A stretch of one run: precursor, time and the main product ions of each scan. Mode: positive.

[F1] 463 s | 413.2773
BIG PEAKS: 119.0892
MID-SIZE PEAKS: 413.2759 107.0881 135.0849 294.2500 104.0643 105.0743 117.0748 103.0557
SMALL PEAKS: 120.0945 133.0684 118.0772 161.1339 147.1212 295.2436 142.0914

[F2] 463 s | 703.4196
BIG PEAKS: 279.1414 286.1495 287.1542 280.1422 308.1305
MID-SIZE PEAKS: 430.3476 288.1480 309.1364 437.2061 416.2990 313.1884 414.2757 656.5030 312.1677 376.1834 377.8701 585.4094 207.1467

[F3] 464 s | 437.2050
BIG PEAKS: 437.2039
MID-SIZE PEAKS: 175.1507 159.1216 133.1070 147.1191 119.0888 231.1958 135.1188 165.0744
SMALL PEAKS: 110.1115 251.1267 399.3181 322.2779 265.1230 381.3294 253.2000 289.2209 292.2714

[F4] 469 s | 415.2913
BIG PEAKS: 119.0893 413.2764 107.0887 415.2904 357.2865 147.1204
MID-SIZE PEAKS: 358.2933 135.1194 161.1354 121.1046 155.0142 247.1760 135.0837 235.1736 149.1368 239.1856 181.1265 105.0705

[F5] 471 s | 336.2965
BIG PEAKS: 147.0478 177.0580 145.0319 223.0802 255.1065 119.0526
MID-SIZE PEAKS: 195.0864 131.0520 117.0384 149.0628 336.2994 161.0620 107.0502 139.0727 224.0829 189.0577 151.0768 203.0704

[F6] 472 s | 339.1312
BIG PEAKS: 147.0479 177.0592 145.0319 223.0807 119.0523 255.1090
MID-SIZE PEAKS: 195.0849 131.0525 117.0366 149.0633 146.0383 137.0617 148.0510 91.0584 178.0628 224.0822 196.0901 175.0808

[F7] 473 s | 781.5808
BIG PEAKS: 373.2832 355.2720 309.2654 391.2937
MID-SIZE PEAKS: 356.2759 374.2850 337.2601 310.2692 392.2964 338.2644 245.1595
SMALL PEAKS: 393.2705 357.2786 319.2489

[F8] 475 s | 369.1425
BIG PEAKS: 177.0594 145.0327
MID-SIZE PEAKS: 285.1197 161.0635 253.0922 117.0366 149.0639 225.0953 178.0622 137.0636 136.0551 151.0782 146.0372
SMALL PEAKS: 175.0789

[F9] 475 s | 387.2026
BIG PEAKS: 175.0195 331.1383 309.2618 275.0747
MID-SIZE PEAKS: 199.1521 355.2711 145.1046 231.0825 147.1194 332.1424 201.1697 227.0513 325.2608 215.1830 159.1211 223.1535 121.1059 387.2007

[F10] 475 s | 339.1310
BIG PEAKS: 147.0472 177.0593 145.0329
MID-SIZE PEAKS: 223.0805 255.1073 119.0535 131.0518 117.0357 195.0843 137.0644 136.0542 161.0648 178.0630 148.0521 224.0835 146.0354 134.0388 121.0653

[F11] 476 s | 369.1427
BIG PEAKS: 177.0593 145.0326
MID-SIZE PEAKS: 161.0640 285.1192 253.0918 117.0371 178.0625 149.0637 151.0794 146.0372 225.0961 136.0559 137.0632 219.0696
SMALL PEAKS: 221.0651

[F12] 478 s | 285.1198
BIG PEAKS: 201.0614 115.0568 171.0492 143.0532 135.0486 173.0631
MID-SIZE PEAKS: 109.1026 240.2729 159.0470 93.0724 195.0449 165.0709 91.0583 177.0598 202.0650 267.0684 96.1162 204.0551

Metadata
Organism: Homo sapiens
MS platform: maXis
Study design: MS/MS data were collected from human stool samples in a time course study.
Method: maXis instrument, MS/MS
Material: stool
Title: Human Stool Study from Human Stool
